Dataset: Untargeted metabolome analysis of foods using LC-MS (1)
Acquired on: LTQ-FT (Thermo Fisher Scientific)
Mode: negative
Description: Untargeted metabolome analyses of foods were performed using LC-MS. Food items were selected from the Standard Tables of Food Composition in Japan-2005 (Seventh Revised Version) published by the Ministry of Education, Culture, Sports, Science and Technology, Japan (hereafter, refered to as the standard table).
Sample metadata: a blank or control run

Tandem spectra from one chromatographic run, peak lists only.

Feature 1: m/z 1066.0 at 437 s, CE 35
mz:906.1 | relInt:100;
mz:806.3 | relInt:5;
mz:919.2 | relInt:4

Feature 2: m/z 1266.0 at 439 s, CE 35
mz:1106.0 | relInt:100;
mz:1006.0 | relInt:27;
mz:905.9 | relInt:2

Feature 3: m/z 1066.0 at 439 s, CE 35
mz:906.1 | relInt:100;
mz:805.6 | relInt:5

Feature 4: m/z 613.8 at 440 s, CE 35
mz:524.8 | relInt:100;
mz:595.9 | relInt:95;
mz:596.7 | relInt:94;
mz:567.9 | relInt:65

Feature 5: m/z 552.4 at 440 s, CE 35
mz:533.5 | relInt:100;
mz:477.9 | relInt:91;
mz:506.0 | relInt:75;
mz:443.1 | relInt:36;
mz:447.7 | relInt:31;
mz:437.9 | relInt:23;
mz:465.5 | relInt:21;
mz:522.9 | relInt:16;
mz:544.0 | relInt:15;
mz:461.8 | relInt:14

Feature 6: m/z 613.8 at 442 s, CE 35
mz:569.8 | relInt:100;
mz:600.6 | relInt:44;
mz:596.9 | relInt:31;
mz:567.8 | relInt:31;
mz:595.0 | relInt:28;
mz:591.9 | relInt:18;
mz:523.8 | relInt:15

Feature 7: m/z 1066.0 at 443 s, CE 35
mz:906.0 | relInt:100;
mz:996.8 | relInt:7;
mz:1063.8 | relInt:3

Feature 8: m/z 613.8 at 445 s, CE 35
mz:569.9 | relInt:100;
mz:590.4 | relInt:89;
mz:599.8 | relInt:79;
mz:554.5 | relInt:75;
mz:606.1 | relInt:69;
mz:595.6 | relInt:56;
mz:581.2 | relInt:50;
mz:523.8 | relInt:29;
mz:567.7 | relInt:27;
mz:544.9 | relInt:23

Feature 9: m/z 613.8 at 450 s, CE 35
mz:590.1 | relInt:100;
mz:523.9 | relInt:64;
mz:568.0 | relInt:50;
mz:591.2 | relInt:50;
mz:604.9 | relInt:47;
mz:613.6 | relInt:31;
mz:584.7 | relInt:29;
mz:525.8 | relInt:20;
mz:588.6 | relInt:18;
mz:611.6 | relInt:12

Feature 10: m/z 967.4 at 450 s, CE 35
mz:949.9 | relInt:100;
mz:923.0 | relInt:84;
mz:806.0 | relInt:67;
mz:807.2 | relInt:65;
mz:920.6 | relInt:45

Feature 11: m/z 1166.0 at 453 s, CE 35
mz:1006.0 | relInt:100;
mz:806.2 | relInt:8;
mz:1120.5 | relInt:4

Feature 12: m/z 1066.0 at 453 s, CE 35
mz:906.0 | relInt:100;
mz:806.3 | relInt:11;
mz:1042.2 | relInt:3;
mz:337.9 | relInt:2

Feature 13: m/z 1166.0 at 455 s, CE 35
mz:1006.0 | relInt:100;
mz:665.5 | relInt:7;
mz:1076.2 | relInt:5;
mz:935.6 | relInt:5;
mz:906.1 | relInt:3;
mz:1098.5 | relInt:3;
mz:934.6 | relInt:3

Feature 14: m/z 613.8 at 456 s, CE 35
mz:532.1 | relInt:100;
mz:539.5 | relInt:58;
mz:507.8 | relInt:53;
mz:553.2 | relInt:35;
mz:567.5 | relInt:31;
mz:569.9 | relInt:25;
mz:480.0 | relInt:20;
mz:606.2 | relInt:19;
mz:523.7 | relInt:11;
mz:500.6 | relInt:10

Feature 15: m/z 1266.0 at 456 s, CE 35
mz:1106.1 | relInt:100;
mz:1107.1 | relInt:47;
mz:1006.1 | relInt:9;
mz:497.2 | relInt:5;
mz:1120.3 | relInt:3

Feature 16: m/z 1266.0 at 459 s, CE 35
mz:1106.1 | relInt:100;
mz:1243.2 | relInt:21;
mz:1135.2 | relInt:14;
mz:1006.3 | relInt:13

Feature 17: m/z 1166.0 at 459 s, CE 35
mz:1006.1 | relInt:100;
mz:906.1 | relInt:24;
mz:1134.0 | relInt:5;
mz:1006.7 | relInt:4;
mz:514.3 | relInt:3;
mz:421.1 | relInt:3;
mz:1151.1 | relInt:3

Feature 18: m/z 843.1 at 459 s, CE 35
mz:775.6 | relInt:100;
mz:799.4 | relInt:61;
mz:833.4 | relInt:53;
mz:814.0 | relInt:48;
mz:790.7 | relInt:46;
mz:798.5 | relInt:43;
mz:684.6 | relInt:39;
mz:824.0 | relInt:30;
mz:774.6 | relInt:30;
mz:764.1 | relInt:29

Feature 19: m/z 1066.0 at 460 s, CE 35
mz:906.2 | relInt:100;
mz:806.0 | relInt:8;
mz:1019.4 | relInt:2

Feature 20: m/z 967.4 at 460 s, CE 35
mz:807.1 | relInt:100;
mz:835.7 | relInt:85;
mz:944.6 | relInt:57;
mz:949.6 | relInt:45;
mz:930.7 | relInt:40;
mz:937.6 | relInt:34;
mz:931.4 | relInt:21;
mz:832.4 | relInt:12;
mz:921.1 | relInt:9;
mz:877.6 | relInt:7

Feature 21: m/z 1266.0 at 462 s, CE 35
mz:1106.0 | relInt:100;
mz:1237.0 | relInt:26;
mz:1006.2 | relInt:19

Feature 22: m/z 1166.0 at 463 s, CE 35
mz:1006.0 | relInt:100;
mz:906.0 | relInt:29;
mz:824.0 | relInt:4;
mz:1117.4 | relInt:3

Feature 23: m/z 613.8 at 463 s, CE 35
mz:567.6 | relInt:100;
mz:589.8 | relInt:66;
mz:569.5 | relInt:65;
mz:613.5 | relInt:59;
mz:591.4 | relInt:51;
mz:561.1 | relInt:50;
mz:605.8 | relInt:40;
mz:524.1 | relInt:33;
mz:495.1 | relInt:22;
mz:568.2 | relInt:18

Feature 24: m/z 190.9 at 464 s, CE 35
mz:146.9 | relInt:100

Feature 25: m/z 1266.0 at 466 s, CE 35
mz:1106.1 | relInt:100;
mz:1005.7 | relInt:39

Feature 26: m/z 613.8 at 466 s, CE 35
mz:604.4 | relInt:100;
mz:467.8 | relInt:98;
mz:375.0 | relInt:65;
mz:540.6 | relInt:61;
mz:427.0 | relInt:49;
mz:568.1 | relInt:41;
mz:541.7 | relInt:34;
mz:524.6 | relInt:23;
mz:305.9 | relInt:15

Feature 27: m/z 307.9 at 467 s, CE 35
mz:263.9 | relInt:100;
mz:289.9 | relInt:4;
mz:261.0 | relInt:4;
mz:235.8 | relInt:3;
mz:280.1 | relInt:2

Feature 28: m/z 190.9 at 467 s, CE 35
mz:146.9 | relInt:100

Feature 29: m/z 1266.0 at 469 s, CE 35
mz:1106.3 | relInt:100;
mz:1105.7 | relInt:58;
mz:1006.1 | relInt:30;
mz:1254.1 | relInt:14

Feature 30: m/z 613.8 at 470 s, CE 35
mz:567.7 | relInt:100;
mz:591.3 | relInt:48;
mz:590.4 | relInt:43;
mz:560.1 | relInt:33;
mz:568.5 | relInt:33;
mz:523.8 | relInt:24;
mz:466.2 | relInt:19;
mz:514.8 | relInt:17;
mz:576.4 | relInt:14;
mz:595.6 | relInt:13

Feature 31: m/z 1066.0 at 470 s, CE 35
mz:906.1 | relInt:100;
mz:842.5 | relInt:3

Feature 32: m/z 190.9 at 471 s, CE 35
mz:146.8 | relInt:100

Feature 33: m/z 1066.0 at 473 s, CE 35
mz:906.1 | relInt:100

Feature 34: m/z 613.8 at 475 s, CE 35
mz:569.7 | relInt:100;
mz:590.1 | relInt:96;
mz:583.9 | relInt:72;
mz:538.7 | relInt:54;
mz:591.2 | relInt:41;
mz:604.4 | relInt:39;
mz:595.8 | relInt:34;
mz:568.0 | relInt:30;
mz:529.9 | relInt:14;
mz:552.6 | relInt:11

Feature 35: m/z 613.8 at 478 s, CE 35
mz:593.3 | relInt:100;
mz:599.4 | relInt:96;
mz:567.8 | relInt:84;
mz:569.1 | relInt:64;
mz:591.2 | relInt:36;
mz:523.7 | relInt:34;
mz:582.3 | relInt:33;
mz:545.9 | relInt:24;
mz:587.5 | relInt:20;
mz:262.1 | relInt:16

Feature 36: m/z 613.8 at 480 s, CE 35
mz:599.5 | relInt:100;
mz:567.9 | relInt:80;
mz:583.6 | relInt:75;
mz:545.2 | relInt:68;
mz:525.3 | relInt:65;
mz:523.6 | relInt:62;
mz:591.2 | relInt:56;
mz:595.7 | relInt:25;
mz:540.9 | relInt:16;
mz:590.5 | relInt:9

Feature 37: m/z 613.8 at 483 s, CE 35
mz:582.4 | relInt:100;
mz:590.4 | relInt:84;
mz:567.8 | relInt:81;
mz:592.2 | relInt:46;
mz:562.0 | relInt:45;
mz:559.0 | relInt:21;
mz:577.4 | relInt:21;
mz:523.9 | relInt:21;
mz:606.8 | relInt:15;
mz:613.6 | relInt:13

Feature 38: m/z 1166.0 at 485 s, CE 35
mz:1005.9 | relInt:100;
mz:906.2 | relInt:11;
mz:1006.6 | relInt:8;
mz:951.6 | relInt:6;
mz:1036.2 | relInt:3

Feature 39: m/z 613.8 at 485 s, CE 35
mz:590.9 | relInt:100;
mz:523.8 | relInt:63;
mz:569.9 | relInt:61;
mz:555.9 | relInt:45;
mz:391.2 | relInt:40;
mz:581.3 | relInt:22;
mz:601.1 | relInt:19;
mz:613.8 | relInt:18;
mz:603.6 | relInt:18;
mz:569.2 | relInt:16

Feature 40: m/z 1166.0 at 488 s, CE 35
mz:1006.1 | relInt:100;
mz:1119.3 | relInt:3;
mz:1104.6 | relInt:2

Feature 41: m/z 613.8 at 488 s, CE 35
mz:567.7 | relInt:100;
mz:595.2 | relInt:71;
mz:599.8 | relInt:69;
mz:523.6 | relInt:65;
mz:590.7 | relInt:44

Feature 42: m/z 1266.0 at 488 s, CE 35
mz:1107.0 | relInt:100;
mz:1106.0 | relInt:52;
mz:1007.0 | relInt:8;
mz:1124.0 | relInt:5

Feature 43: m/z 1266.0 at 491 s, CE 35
mz:1106.0 | relInt:100;
mz:906.1 | relInt:17;
mz:1247.1 | relInt:9;
mz:1006.4 | relInt:4

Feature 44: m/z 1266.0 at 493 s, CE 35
mz:1106.0 | relInt:100;
mz:1006.1 | relInt:16;
mz:906.1 | relInt:8

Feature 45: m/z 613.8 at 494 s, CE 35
mz:568.0 | relInt:100;
mz:570.7 | relInt:100;
mz:467.0 | relInt:99;
mz:595.8 | relInt:95;
mz:523.8 | relInt:89;
mz:592.9 | relInt:65;
mz:569.9 | relInt:63;
mz:580.2 | relInt:49;
mz:215.7 | relInt:29;
mz:567.0 | relInt:26

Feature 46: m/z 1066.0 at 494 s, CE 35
mz:905.9 | relInt:100;
mz:694.1 | relInt:15;
mz:906.6 | relInt:9;
mz:1045.7 | relInt:2

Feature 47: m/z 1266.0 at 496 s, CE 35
mz:1105.9 | relInt:100;
mz:1197.7 | relInt:9

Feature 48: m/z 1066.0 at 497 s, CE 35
mz:905.9 | relInt:100;
mz:1043.4 | relInt:13;
mz:806.3 | relInt:4

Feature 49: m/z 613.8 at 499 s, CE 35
mz:567.8 | relInt:100;
mz:540.0 | relInt:54;
mz:590.2 | relInt:53;
mz:595.9 | relInt:40;
mz:569.6 | relInt:34;
mz:466.0 | relInt:27;
mz:467.7 | relInt:19;
mz:257.3 | relInt:13

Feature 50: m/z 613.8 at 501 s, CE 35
mz:572.1 | relInt:100;
mz:590.2 | relInt:77;
mz:529.0 | relInt:43;
mz:533.9 | relInt:42;
mz:569.5 | relInt:35;
mz:551.9 | relInt:31;
mz:588.2 | relInt:26;
mz:468.9 | relInt:21;
mz:567.5 | relInt:19;
mz:554.3 | relInt:18

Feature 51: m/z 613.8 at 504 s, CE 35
mz:567.8 | relInt:100;
mz:546.5 | relInt:64;
mz:604.2 | relInt:29;
mz:345.3 | relInt:28;
mz:613.6 | relInt:28;
mz:502.2 | relInt:20;
mz:595.6 | relInt:17;
mz:433.7 | relInt:15;
mz:599.6 | relInt:13;
mz:554.9 | relInt:11

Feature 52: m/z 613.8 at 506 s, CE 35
mz:604.9 | relInt:100;
mz:609.8 | relInt:45;
mz:439.9 | relInt:33;
mz:596.0 | relInt:32;
mz:546.1 | relInt:28;
mz:523.7 | relInt:27;
mz:460.1 | relInt:22;
mz:583.4 | relInt:12;
mz:561.9 | relInt:10

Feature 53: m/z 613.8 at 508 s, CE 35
mz:567.6 | relInt:100;
mz:591.2 | relInt:38;
mz:523.8 | relInt:32;
mz:572.0 | relInt:27;
mz:579.1 | relInt:14;
mz:569.8 | relInt:9

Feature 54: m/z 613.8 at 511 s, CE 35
mz:523.9 | relInt:100;
mz:539.8 | relInt:89;
mz:591.9 | relInt:80;
mz:590.8 | relInt:65;
mz:595.9 | relInt:63;
mz:551.8 | relInt:51;
mz:576.3 | relInt:35;
mz:568.1 | relInt:31;
mz:572.9 | relInt:26

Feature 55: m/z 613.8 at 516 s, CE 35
mz:567.7 | relInt:100;
mz:581.8 | relInt:86;
mz:568.3 | relInt:84;
mz:591.8 | relInt:50;
mz:521.9 | relInt:23;
mz:555.8 | relInt:21;
mz:590.4 | relInt:21;
mz:560.5 | relInt:19;
mz:438.3 | relInt:18;
mz:466.8 | relInt:18

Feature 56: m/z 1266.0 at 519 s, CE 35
mz:1106.0 | relInt:100;
mz:1005.7 | relInt:24;
mz:906.1 | relInt:4;
mz:1006.5 | relInt:2;
mz:682.3 | relInt:2

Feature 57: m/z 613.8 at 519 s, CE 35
mz:590.4 | relInt:100;
mz:583.0 | relInt:81;
mz:523.6 | relInt:59;
mz:583.8 | relInt:23;
mz:568.5 | relInt:14;
mz:613.7 | relInt:11;
mz:569.8 | relInt:9;
mz:591.3 | relInt:7

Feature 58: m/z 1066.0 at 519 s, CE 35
mz:906.0 | relInt:100;
mz:806.1 | relInt:4;
mz:1047.3 | relInt:3;
mz:997.4 | relInt:2;
mz:1022.2 | relInt:2

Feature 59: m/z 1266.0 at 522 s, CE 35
mz:1105.9 | relInt:100;
mz:905.9 | relInt:6

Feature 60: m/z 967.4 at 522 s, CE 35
mz:807.2 | relInt:100;
mz:967.5 | relInt:62;
mz:898.5 | relInt:38;
mz:899.6 | relInt:28;
mz:509.9 | relInt:18;
mz:833.6 | relInt:17;
mz:953.5 | relInt:14;
mz:923.7 | relInt:11
